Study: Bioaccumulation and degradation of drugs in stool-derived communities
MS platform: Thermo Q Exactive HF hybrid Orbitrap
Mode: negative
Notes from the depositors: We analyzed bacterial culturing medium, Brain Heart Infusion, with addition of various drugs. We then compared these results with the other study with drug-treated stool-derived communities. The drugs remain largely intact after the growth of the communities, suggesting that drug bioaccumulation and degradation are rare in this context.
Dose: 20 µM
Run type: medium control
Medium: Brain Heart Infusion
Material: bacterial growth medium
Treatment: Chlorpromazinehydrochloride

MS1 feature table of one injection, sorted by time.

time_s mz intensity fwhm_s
175 202.083 7.2e5 3
175 308.162 5.5e5 2
175 257.126 5.4e5 3
175 257.114 4.9e5 2
175 415.124 4.7e5 2
175 373.066 3.2e5 2
175 543.690 2.8e5 5
175 204.015 2.5e5 2
175 322.045 1.2e6 2
175 303.131 7.6e5 3
175 342.143 6.7e5 2
175 443.632 5.9e5 2
175 294.928 4.4e5 2
175 178.940 4.0e5 2
175 210.962 3.9e5 2
175 581.271 3.6e5 2
175 488.878 3.5e5 2
175 559.237 2.9e5 4
175 272.089 2.9e5 2
175 262.105 2.9e5 2
175 443.191 2.2e5 2
175 355.103 1.9e5 2
175 314.906 1.8e5 2
175 644.310 1.7e5 3
175 229.156 1.6e5 7
175 399.165 1.5e5 2
175 80.962 1.4e5 2
175 99.008 1.4e5 6
175 158.925 5.8e5 2
175 420.022 5.0e5 2
175 401.108 4.9e5 2
175 264.147 4.5e5 2
175 164.956 3.9e5 3
175 331.055 3.6e5 3
175 216.928 3.3e5 3
175 301.188 3.1e5 5
175 178.884 2.3e5 2
175 485.202 2.2e5 2
175 412.113 2.1e5 4
175 358.066 2.1e5 2
175 277.033 2.1e5 2
175 444.133 1.6e5 2
176 460.028 5.2e5 2
176 376.136 2.8e5 3
176 85.029 2.3e5 3
176 406.076 2.2e5 2
176 364.066 2.1e5 3
176 270.157 1.6e5 3
176 332.110 1.5e5 5
176 597.193 1.5e5 2
176 369.058 9.7e5 2
176 300.049 5.7e5 2
176 383.059 5.0e5 1
176 433.158 4.7e5 3
176 88.987 3.8e5 4
176 330.071 2.5e5 3
176 114.055 1.8e5 7
177 274.105 1.3e6 3
177 180.148 8.1e5 2
177 673.269 6.5e5 2
177 444.246 5.8e5 3
177 328.174 5.5e5 2
177 362.121 5.0e5 3
177 423.163 4.3e5 4
177 61.987 3.1e5 15
177 404.131 2.6e5 2
177 375.152 1.9e5 3
177 177.059 1.3e5 4
177 469.278 1.6e6 3
177 393.222 1.5e6 2
177 188.067 1.4e6 2
177 308.099 1.4e6 3
177 246.073 1.4e6 2
177 445.193 1.4e6 2
177 259.105 1.2e6 2
177 266.088 9.4e5 3
177 156.077 8.7e5 2
177 619.306 8.1e5 2
177 155.059 7.8e5 3
177 567.334 7.0e5 2
177 132.085 5.5e5 2
177 420.174 4.3e5 2
177 673.318 3.8e5 2
177 93.045 3.6e5 3
177 110.072 3.5e5 2
177 293.099 3.1e5 3
177 251.115 3.1e5 3
177 351.141 3.0e5 2
177 137.035 2.8e5 2
177 307.115 1.9e5 2
177 131.110 1.6e5 2
177 346.218 1.5e5 4
177 95.024 1.4e5 18
177 292.115 8.9e5 2
177 116.928 8.7e5 16
177 242.151 7.8e5 3
177 239.115 6.0e5 2
177 195.051 5.4e5 4
177 472.205 5.2e5 1
177 505.179 4.8e5 3
177 236.077 4.5e5 4
177 387.152 3.7e5 3
177 317.110 3.5e5 5
177 376.102 3.4e5 2
177 379.136 2.9e5 3
177 531.279 2.8e5 3
177 430.231 2.8e5 4
177 372.225 2.8e5 6
177 455.263 2.7e5 2
177 402.236 2.6e5 3
177 165.040 2.0e5 3
177 108.056 1.5e5 2
178 243.062 1.3e6 2
178 215.067 1.2e6 2
178 190.072 1.1e6 4
178 171.041 9.0e5 2
178 290.099 7.7e5 3
178 287.173 7.2e5 2
178 406.220 6.4e5 2
178 358.210 6.0e5 2
178 289.115 5.7e5 2
178 325.162 5.6e5 2
178 162.040 5.3e5 3
178 280.104 5.1e5 3
178 361.137 5.1e5 3
178 153.148 4.9e5 1
178 189.051 4.3e5 3
178 460.242 3.8e5 3
178 154.095 3.7e5 2
178 516.280 3.5e5 2
178 331.126 3.3e5 3
178 276.084 3.3e5 2
178 420.236 3.1e5 2
178 250.093 2.8e5 3
178 220.082 2.7e5 3
178 296.137 2.6e5 2
178 388.220 2.6e5 2
178 340.163 2.6e5 2
178 367.136 2.6e5 3
178 391.147 2.5e5 3
178 248.089 2.5e5 2
178 367.174 2.1e5 3
178 349.136 1.7e5 2
178 479.200 1.7e5 3
178 432.174 1.6e5 3
178 135.029 1.6e5 3
178 459.258 1.5e5 2
178 432.246 1.5e5 2
178 501.268 1.4e5 3
178 359.050 1.3e5 3
178 211.083 1.2e6 2
178 388.147 7.7e5 2
178 68.995 7.0e5 13
178 460.224 6.8e5 2
178 337.126 6.1e5 3
178 320.110 5.7e5 3
178 100.933 5.5e5 10
178 115.920 5.2e5 10
178 359.194 4.0e5 4
178 492.294 4.0e5 2
178 497.102 3.9e5 2
178 382.174 3.2e5 2
178 317.183 3.1e5 3
178 245.089 3.1e5 2
178 357.104 2.9e5 3
178 326.147 2.9e5 2
178 395.131 2.7e5 2
178 444.174 2.4e5 2
178 390.116 2.3e5 2
178 403.147 2.3e5 1
178 378.152 1.7e5 2
178 418.158 1.5e5 3
178 419.142 1.4e5 3
178 425.179 1.3e5 2
178 446.226 1.3e5 2
179 283.105 1.5e6 2
179 491.163 1.0e6 3
179 294.083 9.8e5 4
179 348.105 8.1e5 3
179 190.969 6.0e5 6
179 365.120 3.2e5 3
179 314.112 1.6e5 2
179 314.055 1.4e5 2
179 282.121 1.1e6 3
179 245.125 9.4e5 2
179 519.158 4.2e5 2
179 532.238 3.0e5 3
179 242.078 2.7e5 3
179 312.131 2.0e5 3
179 306.094 1.7e5 2
179 417.103 1.5e5 2
179 520.750 1.5e5 3
180 274.152 6.8e5 2
180 345.178 3.9e5 3
180 229.046 3.5e5 3
180 462.185 2.9e5 3
180 660.809 2.6e5 3
180 316.115 2.0e5 4
180 681.179 1.4e5 2
180 540.172 1.3e5 2
180 190.972 7.0e5 2
180 201.051 5.8e5 3
180 317.147 4.5e5 3
180 374.132 4.1e5 3
180 224.067 2.5e5 3
180 490.179 2.1e5 2
180 704.239 1.6e5 2
180 487.252 1.3e5 4
180 116.071 9.9e5 3
180 230.126 7.1e5 2
180 404.142 3.4e5 3
180 217.119 3.2e5 5
180 304.526 2.8e5 2
180 191.011 2.5e5 5
180 361.045 2.4e5 2
180 610.060 1.7e5 2
180 386.278 1.6e5 4
180 414.284 1.5e5 4
181 302.147 7.7e5 2
181 335.157 7.3e5 3
181 269.089 6.6e5 3
181 324.529 4.7e5 2
181 268.105 3.8e5 3
181 521.739 3.4e5 3
181 303.167 2.6e5 3
181 161.093 2.0e5 3
181 513.124 1.7e5 2
181 359.169 1.5e5 2
181 487.211 1.5e5 3
181 228.062 1.5e5 2
181 260.137 5.3e5 2
181 273.157 5.0e5 3
181 203.103 4.0e5 3
181 652.343 2.6e5 3
181 620.218 1.7e5 2
181 403.183 1.4e5 2
181 477.148 1.4e5 3
182 301.163 6.5e5 2
182 395.241 4.5e5 2
182 589.280 3.3e5 2
182 184.001 2.1e5 3
182 616.296 1.8e5 2
182 405.127 1.7e5 5
182 569.684 1.6e5 3
182 370.137 1.3e5 3
182 476.164 1.3e5 3
182 259.141 7.9e5 3
182 333.060 6.7e5 3
182 288.132 4.7e5 2
182 287.148 2.2e5 3
182 352.108 1.3e5 3
183 402.200 8.1e5 2
183 190.972 5.9e5 5
183 191.070 5.4e5 3
183 621.201 5.3e5 2
183 515.320 4.2e5 2
183 361.173 3.8e5 2
183 360.189 2.4e5 2
183 319.037 1.5e5 2
183 307.151 1.3e6 4
183 549.181 5.7e5 2
183 388.184 2.9e5 2
183 389.168 2.5e5 2
183 606.075 2.1e5 2
183 564.180 1.9e5 2
183 347.157 4.9e5 2
183 578.689 4.9e5 3
183 324.037 3.4e5 2
183 375.152 2.3e5 2
183 338.067 1.9e5 2
183 492.159 1.9e5 2
183 458.078 1.5e5 2
184 113.936 7.3e5 2
184 344.040 3.3e5 2
184 210.904 1.0e6 2
184 89.024 6.3e5 2
184 195.859 1.9e5 2
184 79.956 1.9e5 2
185 158.978 1.1e6 3
185 116.071 1.1e6 6
185 196.923 1.0e6 2
185 97.959 4.2e5 2
185 288.987 4.1e5 2
185 173.926 4.0e5 5
185 196.885 2.9e5 2
185 216.909 2.3e5 2
185 196.931 2.0e5 2
185 195.927 1.3e5 2
185 282.157 5.8e5 4
185 356.990 2.1e5 2
185 259.023 5.4e5 3
185 421.076 3.9e5 2
185 458.030 1.7e5 2
186 350.103 6.4e5 2
186 273.193 4.3e5 3
186 301.200 3.4e5 3
186 618.673 1.7e5 3
186 489.055 1.5e5 2
187 457.539 2.7e5 2
187 477.541 2.4e5 3
187 530.295 1.8e5 3
188 457.047 1.4e5 3
188 128.035 1.2e6 2
188 477.050 2.9e5 2
189 190.972 5.0e5 2
189 497.053 1.7e5 3
190 128.035 1.2e6 3
190 111.008 1.1e6 5
190 89.024 7.0e5 7
190 118.050 3.9e5 3
190 190.969 4.9e5 2
190 191.065 3.9e5 3
190 191.011 2.1e5 9
191 146.938 1.0e6 7
191 194.946 1.4e5 39
192 116.071 1.0e6 4
192 61.987 3.8e5 3
192 87.008 2.9e5 10
192 102.948 2.1e5 32
192 116.928 6.7e5 1
193 128.035 1.2e6 3
193 111.008 1.0e6 6
193 293.049 1.3e5 27
194 116.928 7.0e5 1
194 146.938 1.1e6 5
194 187.941 3.5e5 26
195 68.995 8.4e5 6
195 235.926 1.7e5 23
196 68.995 8.2e5 2
196 116.928 8.4e5 3
196 112.962 1.5e5 4
196 320.887 1.4e5 14
197 174.956 1.4e6 14
197 89.024 7.0e5 1
198 128.035 1.1e6 3
198 68.995 9.0e5 2
198 89.024 7.3e5 1
198 88.040 2.5e5 7
198 232.931 2.0e5 24
199 289.937 4.0e5 23
199 68.995 9.3e5 1
199 146.938 9.3e5 3
199 116.928 8.3e5 2
199 190.972 2.5e5 12
200 191.066 2.3e5 2
201 128.035 1.1e6 3
201 89.024 7.3e5 1
201 87.008 2.2e5 2
201 154.974 1.8e5 12
202 68.995 9.9e5 2
202 230.956 1.5e5 11
202 133.013 1.8e5 11
202 146.938 9.2e5 1
202 180.973 4.8e5 15
203 116.071 9.7e5 2
203 61.987 6.6e5 1
203 75.008 1.9e5 26
203 190.969 1.7e5 2
204 146.938 9.3e5 2
204 191.066 2.2e5 5
204 128.035 1.1e6 4
204 68.995 1.1e6 3
204 116.071 9.2e5 1
205 118.050 3.4e5 25
205 89.024 7.4e5 2
205 101.024 2.1e5 14
206 116.928 1.3e6 4
206 128.035 1.1e6 3
206 164.071 8.9e5 14
206 61.987 7.8e5 4
206 121.029 3.6e5 62
207 96.969 1.5e6 3
207 68.995 1.1e6 3
207 116.928 1.5e6 2
208 116.071 1.0e6 2
208 112.963 2.0e5 5
209 68.995 1.0e6 1
209 100.933 5.0e5 4
209 115.920 4.9e5 5
210 196.894 3.9e5 37
210 89.024 7.6e5 2
210 68.995 1.0e6 3
210 61.987 7.7e5 2
211 128.035 1.1e6 3
211 115.920 7.7e5 3
212 112.962 2.0e5 3
212 89.024 6.8e5 16
213 128.035 1.1e6 2
213 113.006 2.0e5 2
213 191.067 1.4e5 2
213 100.933 7.9e5 4
213 68.995 1.0e6 7
213 116.071 1.0e6 2
214 257.819 1.3e5 14
214 173.926 4.5e5 20
215 96.969 1.4e6 4
215 115.920 1.0e6 6
215 100.933 9.4e5 8
215 116.071 9.9e5 2
215 111.008 2.6e5 14
